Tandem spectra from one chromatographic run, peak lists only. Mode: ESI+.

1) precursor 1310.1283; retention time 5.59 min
mz 1294.622 intens 4 / mz 1253.093 intens 5 / mz 1247.366 intens 5 / mz 1121.027 intens 4 / mz 988.947 intens 4 / mz 831.630 intens 5 / mz 756.260 intens 4 / mz 746.715 intens 5 / mz 657.242 intens 18 / mz 656.243 intens 47 / mz 655.239 intens 100 / mz 655.147 intens 5 / mz 597.147 intens 5 / mz 569.226 intens 6 / mz 553.182 intens 5 / mz 539.208 intens 4 / mz 523.186 intens 8 / mz 444.236 intens 4 / mz 443.188 intens 4 / mz 435.191 intens 4 / mz 393.756 intens 4 / mz 312.109 intens 4

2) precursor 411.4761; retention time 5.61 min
mz 401.090 intens 31 / mz 393.259 intens 50 / mz 381.351 intens 33 / mz 381.133 intens 44 / mz 331.162 intens 32 / mz 281.135 intens 49 / mz 269.132 intens 70 / mz 256.902 intens 35 / mz 256.121 intens 30 / mz 255.141 intens 40 / mz 247.129 intens 33 / mz 241.139 intens 63 / mz 240.129 intens 83 / mz 237.001 intens 33 / mz 234.898 intens 33 / mz 210.107 intens 34 / mz 171.026 intens 37 / mz 169.044 intens 31 / mz 156.035 intens 100 / mz 151.115 intens 33 / mz 139.037 intens 30 / mz 109.101 intens 36

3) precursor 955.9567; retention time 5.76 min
mz 893.970 intens 34 / mz 869.557 intens 34 / mz 859.867 intens 34 / mz 831.469 intens 100 / mz 825.199 intens 35 / mz 817.887 intens 34 / mz 759.383 intens 39 / mz 752.817 intens 37 / mz 707.365 intens 41 / mz 688.924 intens 37 / mz 671.410 intens 34 / mz 655.232 intens 53 / mz 650.362 intens 39 / mz 619.223 intens 34 / mz 550.462 intens 45 / mz 548.293 intens 33 / mz 411.271 intens 47 / mz 375.090 intens 50 / mz 313.179 intens 37 / mz 291.169 intens 50 / mz 143.093 intens 35 / mz 131.046 intens 34

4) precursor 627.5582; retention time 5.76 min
mz 625.375 intens 29 / mz 609.243 intens 71 / mz 603.340 intens 63 / mz 577.217 intens 31 / mz 567.230 intens 35 / mz 551.220 intens 32 / mz 550.216 intens 25 / mz 549.220 intens 50 / mz 533.213 intens 48 / mz 504.228 intens 27 / mz 504.188 intens 52 / mz 503.208 intens 42 / mz 494.192 intens 30 / mz 487.221 intens 26 / mz 448.272 intens 34 / mz 446.264 intens 100 / mz 228.155 intens 30 / mz 220.128 intens 25 / mz 200.167 intens 34 / mz 179.110 intens 30 / mz 167.070 intens 24 / mz 134.097 intens 51

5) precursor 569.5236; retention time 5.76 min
mz 555.213 intens 39 / mz 554.212 intens 100 / mz 552.238 intens 24 / mz 551.230 intens 40 / mz 540.233 intens 30 / mz 526.222 intens 48 / mz 525.212 intens 72 / mz 502.754 intens 23 / mz 482.231 intens 36 / mz 481.229 intens 34 / mz 421.086 intens 23 / mz 419.192 intens 28 / mz 383.838 intens 29 / mz 368.254 intens 29 / mz 328.149 intens 27 / mz 313.265 intens 24 / mz 241.274 intens 28 / mz 186.918 intens 23 / mz 185.070 intens 26 / mz 185.044 intens 24 / mz 134.115 intens 27 / mz 111.064 intens 26

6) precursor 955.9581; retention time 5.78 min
mz 874.268 intens 17 / mz 832.470 intens 37 / mz 831.460 intens 100 / mz 799.436 intens 21 / mz 794.431 intens 17 / mz 784.591 intens 16 / mz 772.876 intens 16 / mz 752.785 intens 16 / mz 714.039 intens 17 / mz 710.423 intens 18 / mz 707.375 intens 21 / mz 656.353 intens 19 / mz 613.357 intens 23 / mz 569.243 intens 17 / mz 342.129 intens 17 / mz 314.190 intens 16 / mz 313.194 intens 17 / mz 291.174 intens 21 / mz 247.106 intens 19 / mz 245.115 intens 25 / mz 163.067 intens 18 / mz 135.047 intens 17

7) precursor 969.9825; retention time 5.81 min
mz 965.590 intens 72 / mz 946.788 intens 75 / mz 946.469 intens 86 / mz 919.751 intens 86 / mz 861.734 intens 77 / mz 861.653 intens 100 / mz 856.998 intens 73 / mz 820.768 intens 78 / mz 819.463 intens 98 / mz 779.938 intens 88 / mz 722.940 intens 72 / mz 721.388 intens 92 / mz 688.855 intens 84 / mz 612.196 intens 78 / mz 594.330 intens 84 / mz 589.677 intens 75 / mz 578.152 intens 89 / mz 570.261 intens 73 / mz 487.827 intens 83 / mz 255.096 intens 86 / mz 252.083 intens 77 / mz 221.120 intens 73

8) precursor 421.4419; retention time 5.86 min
mz 419.283 intens 61 / mz 419.185 intens 87 / mz 404.228 intens 61 / mz 387.174 intens 67 / mz 385.172 intens 66 / mz 377.023 intens 67 / mz 373.237 intens 80 / mz 371.146 intens 77 / mz 356.171 intens 63 / mz 305.205 intens 64 / mz 296.892 intens 60 / mz 288.924 intens 100 / mz 276.039 intens 71 / mz 265.144 intens 80 / mz 226.973 intens 77 / mz 226.946 intens 69 / mz 226.122 intens 74 / mz 221.056 intens 73 / mz 148.959 intens 66 / mz 146.984 intens 66 / mz 128.949 intens 66 / mz 67.951 intens 91

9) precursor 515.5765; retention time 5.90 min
mz 513.383 intens 92 / mz 513.194 intens 78 / mz 512.806 intens 98 / mz 503.749 intens 73 / mz 475.217 intens 77 / mz 469.156 intens 77 / mz 466.139 intens 85 / mz 465.247 intens 92 / mz 441.030 intens 92 / mz 435.290 intens 82 / mz 395.875 intens 88 / mz 395.123 intens 85 / mz 363.667 intens 95 / mz 350.124 intens 90 / mz 337.280 intens 73 / mz 314.278 intens 78 / mz 225.100 intens 85 / mz 203.066 intens 77 / mz 183.102 intens 98 / mz 174.036 intens 100 / mz 172.131 intens 75 / mz 147.076 intens 90

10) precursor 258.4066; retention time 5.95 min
mz 256.298 intens 61 / mz 254.957 intens 80 / mz 240.138 intens 90 / mz 235.914 intens 78 / mz 229.007 intens 80 / mz 227.162 intens 86 / mz 219.116 intens 90 / mz 216.933 intens 75 / mz 201.089 intens 80 / mz 197.186 intens 80 / mz 193.071 intens 90 / mz 185.111 intens 76 / mz 184.973 intens 100 / mz 179.958 intens 80 / mz 177.020 intens 73 / mz 170.030 intens 69 / mz 156.043 intens 80 / mz 155.998 intens 75 / mz 140.958 intens 92 / mz 136.122 intens 78 / mz 107.082 intens 94 / mz 101.951 intens 80

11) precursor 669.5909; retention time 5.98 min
mz 595.219 intens 15 / mz 570.241 intens 12 / mz 569.234 intens 54 / mz 568.231 intens 100 / mz 554.212 intens 15 / mz 553.206 intens 51 / mz 552.229 intens 15 / mz 551.228 intens 37 / mz 541.237 intens 12 / mz 540.238 intens 21 / mz 539.227 intens 56 / mz 536.202 intens 10 / mz 534.219 intens 23 / mz 533.215 intens 20 / mz 525.211 intens 11 / mz 524.239 intens 10 / mz 524.210 intens 13 / mz 523.195 intens 39 / mz 518.193 intens 13 / mz 509.219 intens 12 / mz 508.206 intens 11 / mz 506.229 intens 18

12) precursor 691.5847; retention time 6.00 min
mz 688.268 intens 25 / mz 685.299 intens 27 / mz 671.483 intens 25 / mz 664.720 intens 24 / mz 625.191 intens 24 / mz 574.210 intens 29 / mz 573.204 intens 78 / mz 572.817 intens 24 / mz 553.234 intens 24 / mz 552.224 intens 32 / mz 551.224 intens 100 / mz 513.235 intens 23 / mz 493.221 intens 35 / mz 482.166 intens 27 / mz 481.515 intens 28 / mz 480.202 intens 37 / mz 423.200 intens 31 / mz 389.032 intens 22 / mz 265.964 intens 25 / mz 187.951 intens 29 / mz 158.964 intens 25 / mz 148.004 intens 23

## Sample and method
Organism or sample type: Cyanobacteria
MS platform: maXis
Preparation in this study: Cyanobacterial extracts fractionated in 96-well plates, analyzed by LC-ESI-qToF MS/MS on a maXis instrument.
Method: LC-ESI-qToF MS/MS, maXis
Project: Cyanobacteria
